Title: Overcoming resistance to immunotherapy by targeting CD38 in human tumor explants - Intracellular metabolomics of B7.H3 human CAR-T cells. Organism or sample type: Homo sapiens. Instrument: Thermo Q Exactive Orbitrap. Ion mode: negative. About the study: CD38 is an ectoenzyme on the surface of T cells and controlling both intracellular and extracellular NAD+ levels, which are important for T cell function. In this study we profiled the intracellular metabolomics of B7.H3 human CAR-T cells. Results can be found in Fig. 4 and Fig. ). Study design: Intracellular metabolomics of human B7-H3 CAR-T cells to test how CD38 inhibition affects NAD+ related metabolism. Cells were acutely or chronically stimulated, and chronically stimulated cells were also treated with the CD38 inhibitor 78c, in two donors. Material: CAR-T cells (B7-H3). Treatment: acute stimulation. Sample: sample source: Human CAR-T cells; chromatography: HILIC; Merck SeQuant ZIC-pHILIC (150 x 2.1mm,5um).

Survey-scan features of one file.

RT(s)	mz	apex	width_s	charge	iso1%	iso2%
672	282.020	2.3e5	13	-	-	-
672	710.988	1.5e5	12	-	-	-
673	135.037	8.3e5	14	-	-	-
673	566.051	5.5e5	12	-	-	-
673	135.071	3.4e5	14	-	-	-
673	689.006	3.0e5	12	-	-	-
673	172.985	2.3e5	19	-	-	-
673	208.046	2.0e5	7	-	-	-
673	328.030	1.8e5	12	-	-	-
674	338.072	7.0e5	16	-	-	-
674	328.936	2.7e5	19	-	-	-
674	135.945	1.9e5	26	-	-	-
674	496.955	1.7e5	17	-	-	-
675	350.041	6.6e5	21	-	-	-
675	452.992	4.2e5	14	-	-	-
675	135.046	3.4e5	9	-	-	-
675	135.012	2.9e5	21	-	-	-
675	427.029	2.1e5	15	-	-	-
675	466.986	1.8e5	15	-	-	-
677	306.939	4.2e5	8	-	-	-
677	134.987	3.3e5	21	-	-	-
677	479.107	2.7e5	17	-	-	-
678	238.007	5.3e5	38	-	-	-
678	480.982	3.8e5	26	-	-	-
678	321.046	2.7e5	37	-	-	-
678	140.982	1.6e5	27	-	-	-
678	458.986	1.5e5	5	-	-	-
678	185.009	1.5e5	19	-	-	-
678	176.020	1.5e5	8	-	-	-
679	134.047	7.3e5	36	-	-	-
679	206.988	3.6e5	42	-	-	-
679	291.083	3.1e5	14	-	-	-
679	362.050	3.1e5	12	-	-	-
679	392.027	2.3e5	8	-	-	-
679	269.030	1.8e5	8	-	-	-
680	200.020	1.3e6	20	1	11	-
680	362.084	8.6e5	42	-	-	-
680	313.019	2.4e5	16	-	-	-
680	125.900	1.6e5	14	-	-	-
681	335.073	3.2e5	10	-	-	-
681	221.030	2.5e5	24	-	-	-
681	115.076	2.3e5	86	-	-	-
681	321.026	1.8e5	24	-	-	-
681	240.999	1.6e5	15	-	-	-
682	247.045	2.2e5	13	-	-	-
682	333.057	2.0e5	12	-	-	-
682	250.978	1.6e5	38	-	-	-
682	410.947	1.5e5	28	-	-	-
682	255.014	1.5e5	19	-	-	-
684	157.033	5.6e5	16	-	-	-
684	179.019	2.8e5	14	-	-	-
684	256.046	1.9e5	14	-	-	-
684	94.977	1.8e5	47	-	-	-
685	387.969	6.9e5	21	-	-	-
685	466.942	5.2e5	21	1	24	-
685	426.021	2.7e5	51	-	-	-
685	509.058	1.5e5	12	-	-	-
686	259.022	9.9e5	12	-	-	-
686	267.035	2.9e5	17	-	-	-
686	510.949	1.9e5	31	-	-	-
686	290.970	1.9e5	32	-	-	-
686	135.072	1.8e5	25	-	-	-
687	135.025	8.9e5	21	-	-	-
687	201.051	8.9e5	11	1	10	-
687	429.087	4.1e5	9	-	-	-
687	293.051	3.9e5	30	-	-	-
687	184.985	1.9e5	17	-	-	-
687	290.099	1.7e5	24	-	-	-
687	417.058	1.6e5	8	-	-	-
687	465.946	1.5e5	15	-	-	-
687	281.051	1.5e5	13	-	-	-
688	432.091	3.3e5	13	-	-	-
688	425.080	2.7e5	12	-	-	-
688	363.037	2.3e5	21	-	-	-
688	134.989	1.8e5	14	-	-	-
688	170.997	1.5e5	33	-	-	-
689	316.980	7.7e5	29	-	-	-
689	241.011	5.9e5	11	-	-	-
689	341.072	4.7e5	13	1	15	-
689	245.041	2.6e5	11	-	-	-
689	402.011	2.4e5	12	-	-	-
689	315.984	2.1e5	29	-	-	-
689	103.999	1.8e5	42	-	-	-
689	249.061	1.7e5	16	-	-	-
691	161.009	6.6e5	22	-	-	-
691	421.006	3.1e5	13	-	-	-
691	270.025	2.8e5	12	-	-	-
691	135.945	2.3e5	28	-	-	-
691	194.996	2.3e5	29	-	-	-
692	413.020	1.6e5	23	-	-	-
693	185.045	2.5e5	14	-	-	-
694	170.009	3.0e5	25	-	-	-
694	319.030	2.8e5	28	-	-	-
694	206.030	2.4e5	15	-	-	-
694	73.029	2.3e5	20	-	-	-
695	289.067	9.3e5	12	1	12	-
695	257.030	8.5e5	14	1	15	-
695	245.030	5.7e5	30	-	-	-
695	177.986	3.7e5	12	-	-	-
695	334.046	1.7e5	14	-	-	-
